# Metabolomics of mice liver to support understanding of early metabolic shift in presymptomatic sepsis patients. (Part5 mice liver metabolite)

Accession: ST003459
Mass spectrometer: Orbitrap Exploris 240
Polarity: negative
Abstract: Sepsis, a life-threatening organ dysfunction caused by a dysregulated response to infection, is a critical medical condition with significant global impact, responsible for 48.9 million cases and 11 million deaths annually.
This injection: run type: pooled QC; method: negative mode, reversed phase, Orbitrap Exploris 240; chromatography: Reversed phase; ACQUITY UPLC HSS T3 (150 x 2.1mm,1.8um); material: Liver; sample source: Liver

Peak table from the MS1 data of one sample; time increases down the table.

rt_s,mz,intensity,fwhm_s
482,473.996,1.4e5,7
482,437.221,4.4e4,8
482,260.917,4.4e4,26
483,429.988,2.3e5,3
483,419.959,1.5e5,3
483,686.752,8.5e4,75
483,194.082,7.8e4,3
483,324.881,5.3e4,21
483,493.199,5.0e4,11
483,243.160,1.7e5,3
483,102.933,7.3e4,7
484,164.836,5.7e4,76
485,502.224,1.8e5,10
485,515.201,6.7e4,7
485,494.192,5.7e4,10
485,508.874,5.5e4,49
485,484.163,5.0e4,12
485,393.894,4.3e4,66
485,340.203,4.1e4,14
485,492.195,2.3e5,9
485,482.166,1.2e5,10
485,134.895,8.0e4,5
485,487.994,6.4e4,5
486,601.324,9.6e4,3
487,390.044,2.9e5,3
487,380.015,2.7e5,3
487,170.871,2.1e5,67
487,334.010,1.5e5,3
487,344.038,1.4e5,3
487,362.049,1.1e5,3
487,462.878,1.0e5,80
487,382.012,7.7e4,3
487,376.065,4.4e4,3
487,346.054,1.3e5,3
487,227.165,1.1e5,4
487,336.026,8.2e4,4
487,464.803,4.6e4,70
487,198.932,4.6e4,74
487,404.114,4.4e4,3
487,398.887,3.9e4,40
488,411.305,1.1e5,3
488,514.894,5.9e4,35
488,505.173,4.3e4,11
489,411.881,6.3e4,71
489,147.947,4.0e4,7
491,378.918,1.1e5,64
491,601.762,7.4e4,40
491,145.923,7.1e4,6
491,212.911,6.1e4,12
491,127.942,5.5e4,14
491,200.859,5.3e4,7
491,426.829,4.2e4,23
492,236.929,1.4e5,57
492,446.161,6.8e4,55
492,390.872,3.9e4,20
493,384.861,8.5e4,84
493,102.934,8.4e4,9
493,688.753,6.6e4,65
493,295.137,5.9e4,9
493,151.884,7.2e4,61
493,622.707,7.0e4,45
493,242.082,6.5e4,3
493,325.833,5.2e4,39
493,327.831,4.5e4,36
494,388.874,1.2e5,66
494,670.780,7.7e4,62
494,276.874,4.4e4,24
494,238.858,4.3e4,60
495,172.894,5.0e4,51
495,251.938,3.9e4,18
495,592.837,7.4e4,62
495,102.933,6.7e4,5
496,205.014,7.0e4,43
496,754.740,5.5e4,35
496,224.909,5.3e4,36
497,470.979,1.9e5,3
497,456.006,1.6e5,3
497,471.837,6.5e4,57
497,362.941,5.3e4,74
497,598.854,5.0e4,40
497,517.779,4.1e4,38
497,556.720,4.1e4,70
497,380.922,4.0e4,47
499,375.843,5.4e4,61
499,190.888,4.7e4,56
499,204.897,4.4e4,41
500,476.831,5.6e4,74
501,228.908,5.9e4,42
501,524.775,4.5e4,55
501,142.914,2.2e5,3
501,279.906,2.2e5,44
501,119.908,2.0e5,7
501,226.892,1.6e5,48
501,133.907,1.5e5,51
501,228.846,1.4e5,39
501,163.897,1.0e5,3
501,223.901,1.0e5,28
501,212.911,8.8e4,13
501,233.861,8.1e4,52
501,241.914,8.0e4,8
501,165.933,5.1e4,37
501,184.856,4.7e4,45
501,147.947,4.5e4,29
501,205.883,4.4e4,45
501,556.817,4.1e4,42
502,222.950,9.5e4,24
502,229.874,9.4e4,62
502,209.923,7.2e4,44
502,162.893,6.1e4,34
502,478.777,5.7e4,86
502,402.867,4.7e4,60
503,474.835,1.4e5,78
503,656.715,1.1e5,20
503,247.902,8.5e4,43
503,190.934,6.0e4,22
503,222.901,4.8e4,43
503,199.900,4.4e4,38
503,174.908,6.9e4,45
503,486.787,4.8e4,29
504,530.867,6.4e4,77
504,237.931,5.2e4,33
504,207.931,4.7e4,67
505,343.260,2.9e5,3
505,338.874,2.7e5,3
505,200.859,2.1e5,3
505,527.808,1.4e5,5
505,91.912,1.4e5,40
505,498.785,1.3e5,5
505,303.913,1.3e5,53
505,131.951,1.1e5,43
505,310.931,9.4e4,65
505,262.858,7.5e4,9
505,437.222,6.7e4,3
505,191.932,5.7e4,18
505,406.862,5.7e4,5
505,103.920,5.4e4,49
505,88.933,5.0e4,19
505,496.790,4.9e4,18
505,678.797,4.7e4,58
505,178.911,4.6e4,41
505,673.742,4.2e4,36
505,336.880,4.1e4,3
505,597.790,4.1e4,4
505,295.882,4.1e4,45
505,238.937,1.4e5,46
505,102.934,7.3e4,6
506,328.213,1.9e5,3
506,159.897,1.4e5,40
506,792.690,9.8e4,62
506,548.798,5.7e4,60
506,484.834,5.2e4,58
506,505.801,4.8e4,50
506,141.913,4.6e4,59
506,294.880,4.2e4,57
506,358.841,4.1e4,28
506,171.879,4.0e4,45
507,316.801,7.5e4,18
507,210.867,5.9e4,49
507,624.755,4.1e4,64
507,462.805,9.2e4,79
507,206.855,6.1e4,28
507,489.825,4.5e4,41
507,119.033,3.9e4,30
508,169.925,2.4e5,55
508,420.841,2.3e5,11
508,338.874,2.1e5,4
508,498.785,1.2e5,3
508,219.951,1.2e5,35
508,114.918,1.0e5,49
508,122.894,9.4e4,39
508,396.891,8.9e4,76
508,328.904,8.8e4,65
508,299.234,8.3e4,3
508,146.931,7.2e4,40
508,175.961,5.9e4,21
508,660.824,5.1e4,41
509,243.890,1.8e5,58
509,226.900,8.1e4,31
509,226.966,7.8e4,77
510,387.287,5.9e4,3
510,269.877,4.2e4,45
510,207.837,2.6e5,49
510,350.125,1.5e5,3
510,219.863,1.4e5,51
510,163.847,1.2e5,39
510,293.885,1.1e5,19
510,401.123,1.0e5,3
510,213.873,9.0e4,40
510,283.856,5.1e4,34
510,237.873,5.0e4,26
510,165.844,4.6e4,9
510,174.951,3.9e4,29
511,205.840,2.6e5,40
511,289.934,2.1e5,43
511,333.136,2.0e5,3
511,157.899,1.9e5,55
511,252.916,1.8e5,40
511,214.867,1.3e5,38
511,150.876,1.2e5,43
511,209.834,1.0e5,38
